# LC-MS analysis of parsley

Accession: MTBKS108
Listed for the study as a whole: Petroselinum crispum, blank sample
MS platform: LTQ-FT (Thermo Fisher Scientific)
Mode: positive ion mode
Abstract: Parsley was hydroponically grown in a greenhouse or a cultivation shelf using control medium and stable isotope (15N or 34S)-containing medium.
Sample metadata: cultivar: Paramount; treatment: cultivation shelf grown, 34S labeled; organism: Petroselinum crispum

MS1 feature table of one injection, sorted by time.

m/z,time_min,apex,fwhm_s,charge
649.2279,52.58,1.9e4,27,-
714.2721,52.64,1.1e5,15,1
341.1519,52.64,2.0e4,32,-
689.2467,52.70,7.1e4,26,-
568.2471,52.77,1.3e5,18,-
495.1462,52.77,6.5e4,24,-
973.4959,52.77,5.7e4,18,-
511.1203,52.77,4.9e4,18,-
750.2055,52.77,3.0e4,66,-
391.2841,52.87,2.6e4,224,-
515.1488,52.87,2.2e4,28,-
747.0965,52.87,2.1e4,29,-
695.3107,52.87,2.0e4,28,-
560.1386,52.95,2.6e4,28,-
172.0795,52.95,2.1e4,105,-
563.8356,52.95,1.7e4,45,-
518.0917,52.95,1.5e4,45,-
485.2376,53.05,4.9e4,14,-
1120.6107,53.05,2.8e4,41,-
716.2875,53.05,1.7e4,37,-
207.1589,53.05,1.6e4,28,-
1021.3202,53.12,9.3e4,26,-
349.6647,53.12,6.0e4,13,-
560.3225,53.12,2.0e4,105,-
348.1584,53.12,1.9e4,33,-
585.1809,53.19,1.1e5,23,-
635.1599,53.19,1.0e5,17,-
856.2992,53.19,9.8e4,21,-
453.1393,53.19,8.0e4,30,-
653.2180,53.19,4.9e4,20,-
774.2950,53.19,2.3e4,21,-
919.2617,53.27,1.7e5,16,1
454.1718,53.27,1.4e5,52,2
742.2819,53.27,9.7e4,21,-
907.3335,53.27,5.6e4,30,-
891.3008,53.27,5.4e4,16,-
908.3323,53.33,8.2e4,25,-
584.2432,53.33,4.5e4,21,-
760.2780,53.33,2.4e4,32,-
748.6400,53.33,2.2e4,33,-
479.1539,53.39,5.8e4,16,-
495.3424,53.39,3.6e4,16,-
805.2175,53.59,1.5e5,16,1
845.2620,53.59,1.1e5,16,1
605.1130,53.59,3.6e4,16,-
259.0922,53.59,1.7e4,90,-
519.2115,53.64,3.8e4,22,-
490.1910,53.64,3.0e4,14,-
997.4378,53.64,2.8e4,13,-
747.0862,53.64,2.7e4,72,-
253.0857,53.64,2.0e4,179,-
974.5318,53.69,1.4e5,17,-
1137.0821,53.69,1.4e5,13,1
1038.5283,53.69,1.3e5,13,2
795.4500,53.69,9.1e4,17,-
1248.6025,53.69,8.4e4,13,-
958.0020,53.69,5.9e4,13,-
483.1332,53.69,5.6e4,13,-
1128.5809,53.69,4.9e4,10,2
964.8249,53.69,4.7e4,107,-
843.0988,53.69,4.3e4,61,-
517.7183,53.69,4.2e4,442,-
579.2581,53.69,3.7e4,14,-
339.0921,53.69,3.6e4,13,-
1202.5920,53.69,3.2e4,13,-
614.7411,53.69,3.1e4,33,-
562.0730,53.69,3.1e4,182,-
939.4879,53.69,3.0e4,13,-
425.3212,53.69,3.0e4,22,-
518.1709,53.69,2.8e4,13,-
959.6852,53.69,2.8e4,125,-
677.0190,53.69,2.4e4,48,-
312.1283,53.69,2.3e4,209,-
966.1023,53.69,2.2e4,10,-
607.7549,53.73,1.4e5,17,2
1147.0228,53.73,6.5e4,10,-
633.3974,53.73,5.7e4,13,-
431.1699,53.73,4.7e4,27,2
562.9522,53.73,3.6e4,92,-
561.1958,53.73,2.8e4,437,-
612.6475,53.73,2.7e4,248,-
1127.6360,53.73,2.6e4,57,-
815.2420,53.73,2.1e4,18,-
586.2584,53.76,3.3e4,21,-
518.4631,53.76,2.5e4,189,-
673.2227,53.76,2.3e4,76,-
518.8350,53.76,2.2e4,39,-
859.2792,53.81,4.9e4,14,-
616.2687,53.81,3.4e4,28,-
843.2759,53.81,2.8e4,66,-
367.0632,53.81,2.7e4,22,-
907.3395,53.99,6.4e4,29,-
665.1700,54.15,5.1e4,17,-
651.2857,54.24,7.5e4,20,-
680.3110,54.34,9.6e4,19,-
845.2627,54.40,1.0e5,24,1
742.2622,54.40,4.7e4,44,-
976.3079,54.40,4.6e4,59,1
560.3234,54.40,2.1e4,152,-
776.3067,54.47,1.3e5,23,-
